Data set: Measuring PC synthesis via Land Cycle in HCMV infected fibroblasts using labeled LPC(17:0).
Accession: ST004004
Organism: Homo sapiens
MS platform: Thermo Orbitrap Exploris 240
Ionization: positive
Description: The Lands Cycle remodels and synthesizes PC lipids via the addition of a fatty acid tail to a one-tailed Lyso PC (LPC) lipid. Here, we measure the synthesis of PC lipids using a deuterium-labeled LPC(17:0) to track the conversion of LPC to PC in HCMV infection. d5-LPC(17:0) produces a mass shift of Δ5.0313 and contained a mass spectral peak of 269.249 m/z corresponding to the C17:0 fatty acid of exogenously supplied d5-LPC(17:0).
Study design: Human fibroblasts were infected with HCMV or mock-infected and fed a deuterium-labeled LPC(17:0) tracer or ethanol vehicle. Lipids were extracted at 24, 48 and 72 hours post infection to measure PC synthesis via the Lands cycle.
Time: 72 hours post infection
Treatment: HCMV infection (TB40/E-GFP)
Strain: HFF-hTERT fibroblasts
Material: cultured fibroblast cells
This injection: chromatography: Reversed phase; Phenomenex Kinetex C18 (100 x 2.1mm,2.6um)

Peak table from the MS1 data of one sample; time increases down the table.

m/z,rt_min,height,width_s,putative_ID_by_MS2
777.107,7.51,1.7e6,7,
774.093,7.52,1.4e6,9,
750.543,7.53,7.2e6,6,C43H77NO7P+
745.620,7.53,5.5e6,7,
688.527,7.53,4.6e6,7,C38H74NO7P [M+H]+
1337.867,7.54,1.9e6,5,
1359.847,7.54,1.8e6,5,
1265.846,7.55,4.2e6,5,
565.566,7.55,1.5e6,5,
1551.211,7.56,3.3e6,5,
730.575,7.56,3.2e6,12,C41H80NO7P [M+H]+
1504.134,7.56,1.7e6,4,
1546.174,7.56,1.4e6,12,
744.554,7.57,3.3e7,6,
815.631,7.57,3.2e6,11,
1509.162,7.57,2.3e6,5,
818.605,7.57,1.5e6,7,
706.539,7.58,1.5e6,4,
1531.148,7.58,1.3e6,5,
786.600,7.59,2.5e8,9,
798.600,7.59,1.4e7,18,C45H84NO8P [M+H]+
794.606,7.59,6.1e6,9,PC O-38:5; C46H84NO7P [M+H]+
792.554,7.59,2.7e6,5,C45H79NO8P+
834.600,7.59,2.5e6,9,
731.578,7.59,1.9e6,9,
767.539,7.59,1.7e6,4,
791.632,7.60,6.1e7,11,
753.617,7.61,3.6e7,8,
762.545,7.61,1.1e7,5,
808.583,7.61,7.0e6,8,
540.535,7.61,6.0e6,4,
748.585,7.62,3.8e7,8,
768.554,7.62,1.4e7,5,
714.543,7.62,2.6e6,8,
835.603,7.62,1.4e6,8,
784.526,7.63,1.8e6,5,
756.589,7.63,1.4e6,12,
790.533,7.64,1.7e6,5,C43H78NNaO8P+
732.590,7.66,2.0e7,9,
738.544,7.66,1.6e7,5,
810.600,7.66,1.2e7,13,C46H85NO8P+
552.535,7.67,4.6e6,4,
732.554,7.69,5.6e7,5,
803.632,7.69,5.0e7,11,
737.585,7.69,2.2e7,5,
756.554,7.69,1.2e7,5,
534.524,7.69,7.9e6,4,C35H68NO2+
747.637,7.69,3.9e6,7,C42H87N2O6P [M+H]+
806.606,7.70,1.3e6,8,
754.536,7.71,4.3e6,7,
824.616,7.71,3.0e6,13,
797.653,7.71,2.2e6,10,
1533.161,7.71,1.4e6,5,
779.632,7.72,6.4e8,9,
774.601,7.72,3.5e8,9,
778.626,7.72,2.7e7,9,
764.640,7.72,8.6e6,5,
758.606,7.72,7.8e6,11,C43H84NO7P [M+H]+
1558.256,7.72,7.6e6,3,
1553.226,7.72,7.5e6,4,
1511.179,7.72,4.7e6,4,
1548.192,7.72,2.8e6,2,
740.555,7.72,2.5e6,9,
794.570,7.72,2.3e6,5,
1506.150,7.72,2.3e6,4,
748.642,7.72,1.9e6,6,
1108.772,7.72,1.9e6,5,
1544.246,7.72,1.8e6,2,
591.535,7.72,1.7e6,5,
1464.103,7.72,1.3e6,4,
1565.227,7.72,1.3e6,5,
638.655,7.73,3.0e6,5,
537.535,7.74,1.6e7,5,C34H69N2O2+
726.543,7.74,1.0e7,5,
720.590,7.74,6.6e6,10,C40H83NO7P+
836.616,7.74,3.4e6,11,
748.526,7.74,1.4e6,5,
702.543,7.75,1.5e7,6,C39H76NO7P [M+H]+
610.184,7.75,5.1e6,4,
783.609,7.76,2.3e6,11,
1134.787,7.77,7.1e6,5,
764.559,7.77,5.1e6,6,
614.535,7.78,1.1e7,5,C36H68O6 [M+NH4]+
796.582,7.78,7.9e6,11,
1156.768,7.78,3.9e6,5,
759.638,7.78,3.7e6,7,C43H87N2O6P [M+H]+
724.525,7.78,2.1e6,8,C39H76NNaO7P+
584.561,7.78,1.4e6,13,
766.576,7.79,1.9e6,6,
758.570,7.80,8.5e6,8,C42H81NO8P+
698.629,7.80,5.3e6,5,
782.606,7.80,3.8e6,11,
704.557,7.80,3.1e6,6,
829.647,7.80,2.9e6,14,
453.394,7.80,1.6e6,5,
801.618,7.81,2.9e7,12,
812.616,7.81,1.4e7,19,C46H86NO8P [M+H]+
568.566,7.81,1.4e7,5,
744.590,7.81,5.1e6,10,
720.554,7.81,2.1e6,4,C39H79NO8P+
